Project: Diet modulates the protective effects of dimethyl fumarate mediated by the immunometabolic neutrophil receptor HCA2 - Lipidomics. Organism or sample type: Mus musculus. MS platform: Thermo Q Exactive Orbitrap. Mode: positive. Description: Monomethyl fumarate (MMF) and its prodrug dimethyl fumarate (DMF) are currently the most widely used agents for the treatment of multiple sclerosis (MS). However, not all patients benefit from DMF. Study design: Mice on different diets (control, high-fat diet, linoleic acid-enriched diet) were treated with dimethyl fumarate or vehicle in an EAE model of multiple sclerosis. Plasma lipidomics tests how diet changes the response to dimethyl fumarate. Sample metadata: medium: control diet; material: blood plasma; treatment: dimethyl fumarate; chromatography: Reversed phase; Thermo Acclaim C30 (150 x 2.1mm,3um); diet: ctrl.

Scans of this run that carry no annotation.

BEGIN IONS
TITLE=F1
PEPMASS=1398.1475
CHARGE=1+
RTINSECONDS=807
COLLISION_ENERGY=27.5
103.0824 19
146.9827 100
257.0748 28
335.1839 20
347.9174 19
356.6593 21
447.8244 22
627.5313 74
645.7478 22
751.5212 34
810.6090 26
END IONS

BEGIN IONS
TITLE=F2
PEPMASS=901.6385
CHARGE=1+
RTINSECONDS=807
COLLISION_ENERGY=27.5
86.0966 27
91.9488 12
91.9544 14
146.9824 16
184.0739 63
335.1219 10
535.9904 10
650.5865 100
774.5833 51
833.6550 18
END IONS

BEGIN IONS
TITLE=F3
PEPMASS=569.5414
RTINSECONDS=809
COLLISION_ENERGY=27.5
57.0704 67
69.0701 66
71.0858 93
81.0705 57
91.9494 100
91.9546 68
95.0860 77
97.1014 43
106.8765 36
109.1016 68
314.1819 37
331.8684 40
444.7361 46
END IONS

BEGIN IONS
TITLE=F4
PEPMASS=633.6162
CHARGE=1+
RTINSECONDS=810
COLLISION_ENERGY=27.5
51.0295 19
78.0278 23
91.9517 100
99.9586 22
118.0996 23
135.8966 24
142.9846 25
397.8553 28
404.1389 29
447.7187 28
608.1876 29
END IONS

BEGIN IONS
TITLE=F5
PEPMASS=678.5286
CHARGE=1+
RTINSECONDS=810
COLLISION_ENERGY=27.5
91.9513 100
196.9084 61
214.2490 72
321.7865 55
336.6849 65
342.8130 64
448.9332 58
461.1233 60
503.1387 78
537.3470 56
554.0569 61
588.5458 77
END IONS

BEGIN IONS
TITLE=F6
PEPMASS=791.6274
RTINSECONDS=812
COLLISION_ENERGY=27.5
81.0702 4
86.0967 5
91.9537 13
96.9944 4
184.0739 94
185.0776 23
186.0780 16
252.2691 12
253.2731 9
262.2528 16
263.2578 12
264.2695 100
265.2724 58
282.2802 13
END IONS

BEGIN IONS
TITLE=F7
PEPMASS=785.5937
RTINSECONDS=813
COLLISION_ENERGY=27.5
86.0967 4
104.1073 1
125.0002 1
184.0741 100
END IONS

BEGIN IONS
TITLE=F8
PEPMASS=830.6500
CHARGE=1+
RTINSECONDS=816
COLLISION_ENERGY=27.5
73.0806 1
91.9503 4
112.9817 1
184.0748 2
470.7198 1
494.8710 1
650.5842 1
692.8374 1
812.6485 1
830.6510 100
END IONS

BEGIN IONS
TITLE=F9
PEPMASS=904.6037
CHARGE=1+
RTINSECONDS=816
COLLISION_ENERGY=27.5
86.0967 36
91.9500 23
91.9554 9
111.8891 8
113.1553 8
146.9823 100
223.2185 9
285.2579 8
631.5656 27
653.5515 89
777.5440 36
836.6088 21
END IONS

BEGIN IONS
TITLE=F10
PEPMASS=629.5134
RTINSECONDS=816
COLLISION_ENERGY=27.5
91.9518 31
252.2701 18
262.2534 31
263.2571 30
264.2685 100
265.2731 68
282.2798 15
629.5162 59
END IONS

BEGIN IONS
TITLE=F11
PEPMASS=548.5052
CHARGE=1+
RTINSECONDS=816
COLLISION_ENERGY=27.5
73.0578 18
91.9525 100
193.8868 24
222.0387 21
382.3705 21
END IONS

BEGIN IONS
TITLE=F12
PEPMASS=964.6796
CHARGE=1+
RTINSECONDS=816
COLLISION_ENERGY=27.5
91.9525 100
164.0088 25
228.7732 21
388.1338 22
605.4858 27
608.2711 23
651.0753 22
703.4669 39
END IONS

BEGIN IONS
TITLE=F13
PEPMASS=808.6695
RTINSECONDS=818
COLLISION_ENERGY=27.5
86.0967 34
91.9521 29
146.9822 66
184.0739 100
185.0779 7
252.2710 7
262.2534 18
264.2700 37
474.2250 6
603.5416 7
624.5670 8
625.5882 54
749.5550 18
783.9296 7
END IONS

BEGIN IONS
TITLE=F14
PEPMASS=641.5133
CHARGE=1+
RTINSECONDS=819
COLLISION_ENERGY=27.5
57.0339 24
57.0704 64
71.0858 64
85.1014 49
91.9498 64
91.9550 24
125.0293 21
148.0917 23
286.9879 22
641.5090 100
END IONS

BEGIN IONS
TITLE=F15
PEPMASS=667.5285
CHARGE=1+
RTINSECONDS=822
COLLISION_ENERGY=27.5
57.0340 13
57.0703 12
72.9869 8
91.9540 30
104.9777 10
295.1459 10
314.9330 9
667.5267 100
END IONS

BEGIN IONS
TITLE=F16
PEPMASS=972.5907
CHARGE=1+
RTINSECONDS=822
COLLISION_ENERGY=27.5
91.9537 31
117.9180 17
146.9825 100
345.2146 19
525.5364 17
631.5627 26
653.5463 73
777.5410 55
END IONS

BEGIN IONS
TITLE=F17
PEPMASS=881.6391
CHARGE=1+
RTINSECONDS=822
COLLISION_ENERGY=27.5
61.0646 19
70.9803 22
91.9510 100
177.1280 27
352.7821 23
389.6880 25
519.1195 24
539.9668 24
END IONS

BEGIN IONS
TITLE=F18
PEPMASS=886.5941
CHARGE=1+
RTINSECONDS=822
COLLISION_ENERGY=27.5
89.9705 10
91.9477 20
91.9540 39
108.0836 10
120.9670 28
124.0381 11
151.1315 11
221.9421 12
222.0144 100
315.0721 12
343.2010 15
714.9326 14
END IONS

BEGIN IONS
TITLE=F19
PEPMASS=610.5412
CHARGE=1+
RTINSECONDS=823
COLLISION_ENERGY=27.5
91.9526 100
102.8887 32
175.1140 28
232.9046 37
264.2691 37
265.1004 36
610.5358 94
END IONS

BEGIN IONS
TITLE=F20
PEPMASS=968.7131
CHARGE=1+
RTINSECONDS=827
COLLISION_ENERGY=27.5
91.9489 75
91.9545 100
134.9826 50
177.1584 51
249.2515 58
266.2141 43
387.2905 69
486.7222 51
749.6487 58
END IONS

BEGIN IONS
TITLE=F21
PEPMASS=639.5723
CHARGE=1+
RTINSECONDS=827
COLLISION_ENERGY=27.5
69.0699 41
71.0858 76
77.0590 32
81.0701 49
87.8819 33
91.9524 100
93.0705 41
95.0857 30
97.0649 44
107.0858 42
109.1017 41
252.8733 32
335.3346 37
442.4731 32
END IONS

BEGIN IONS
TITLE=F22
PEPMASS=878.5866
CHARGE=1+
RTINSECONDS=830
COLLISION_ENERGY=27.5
86.0969 19
91.9479 40
91.9540 50
146.9820 100
184.0752 25
383.7444 16
522.4722 22
605.5436 26
627.5310 52
751.5232 27
810.5983 20
END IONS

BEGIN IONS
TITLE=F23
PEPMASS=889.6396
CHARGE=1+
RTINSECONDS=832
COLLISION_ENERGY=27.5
70.9534 7
86.0965 20
91.9533 15
146.9822 19
165.8312 4
314.0659 4
352.0609 4
530.3224 4
532.6665 4
638.5871 100
762.4655 5
762.5808 52
821.6411 8
887.1782 5
END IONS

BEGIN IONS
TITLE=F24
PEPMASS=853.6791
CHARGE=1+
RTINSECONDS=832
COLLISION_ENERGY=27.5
86.0968 35
91.9497 31
102.0977 8
146.9817 29
184.0738 47
187.1703 10
263.7754 8
670.6133 100
752.9608 10
794.6019 22
END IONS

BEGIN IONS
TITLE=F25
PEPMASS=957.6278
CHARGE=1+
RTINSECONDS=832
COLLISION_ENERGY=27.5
80.0324 12
91.9484 27
91.9543 29
638.5862 100
762.5786 71
867.0385 16
END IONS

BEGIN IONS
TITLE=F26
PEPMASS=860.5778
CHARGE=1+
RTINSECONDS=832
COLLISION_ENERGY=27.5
83.0859 6
91.9534 22
119.1115 7
120.9668 20
124.0374 14
146.9823 13
222.0143 100
251.0010 9
455.2744 8
483.0160 8
677.5453 14
END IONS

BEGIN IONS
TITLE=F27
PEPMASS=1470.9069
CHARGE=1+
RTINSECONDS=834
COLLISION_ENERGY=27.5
126.0553 26
138.0553 20
144.0659 23
168.0660 10
186.0766 55
204.0872 100
252.2694 5
264.2692 77
282.2798 9
290.0877 16
366.1403 3
600.6070 5
618.6194 17
780.6649 3
END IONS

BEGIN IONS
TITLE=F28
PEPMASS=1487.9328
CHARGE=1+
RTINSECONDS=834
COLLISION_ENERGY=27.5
126.0554 22
138.0552 16
144.0660 19
168.0655 9
186.0765 50
204.0873 100
252.2688 6
264.2693 70
282.2804 9
290.0878 14
366.1414 4
600.6085 5
618.6204 18
780.6642 4
END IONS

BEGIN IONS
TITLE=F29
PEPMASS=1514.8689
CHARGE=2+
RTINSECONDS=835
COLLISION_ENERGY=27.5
250.9211 4
284.8112 4
352.0618 13
491.0716 5
621.4704 5
982.7206 7
1170.4729 6
1185.7990 100
1186.0613 6
1293.7820 8
1496.8840 11
1514.8788 30
2815.4033 7
END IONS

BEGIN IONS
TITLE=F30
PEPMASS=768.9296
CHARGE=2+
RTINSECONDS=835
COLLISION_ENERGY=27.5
131.7560 7
132.9877 5
184.0736 33
264.0463 4
352.0623 69
709.5127 4
768.9243 17
982.7084 5
1185.7960 100
1186.8008 26
1293.7461 10
1395.4269 4
1438.8303 5
1514.8459 9
END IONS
